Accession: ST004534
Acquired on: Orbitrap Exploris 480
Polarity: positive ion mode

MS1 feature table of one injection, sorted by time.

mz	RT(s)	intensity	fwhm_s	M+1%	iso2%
425.325	31	8.1e4	9	29	-
418.163	31	7.8e4	9	-	-
420.345	31	7.5e4	9	-	-
441.209	31	7.1e4	9	-	-
423.272	31	6.9e4	9	-	-
408.387	31	5.8e4	9	-	-
447.360	31	4.8e4	9	-	-
405.353	31	4.8e4	9	-	-
418.941	31	4.5e4	9	-	-
421.292	31	4.4e4	9	-	-
411.979	31	4.1e4	9	-	-
411.163	31	3.5e4	9	-	-
434.361	31	3.3e4	6	-	-
444.869	31	3.1e4	9	-	-
427.286	31	3.0e4	6	-	-
429.173	31	2.9e4	9	-	-
433.257	31	2.2e4	4	-	-
444.317	31	2.1e4	9	-	-
440.953	31	1.9e4	9	-	-
413.922	31	1.8e4	9	-	-
423.973	31	1.5e4	9	-	-
492.903	33	5.6e4	7	-	-
452.482	33	5.6e4	9	-	-
452.342	33	5.3e4	9	-	-
495.031	33	4.7e4	9	-	-
455.408	33	2.7e4	4	-	-
467.334	34	5.4e4	9	-	-
480.997	34	4.7e4	9	-	-
481.022	34	4.4e4	9	-	-
494.205	34	2.6e4	9	-	-
493.902	35	1.5e5	9	-	-
480.867	35	8.7e4	9	-	-
460.928	35	8.5e4	9	-	-
481.283	35	6.8e4	9	-	-
453.356	35	6.8e4	9	-	-
472.854	35	5.8e4	9	-	-
477.893	35	5.4e4	9	-	-
457.058	35	5.3e4	9	-	-
484.203	35	5.1e4	9	-	-
466.192	35	4.8e4	6	-	-
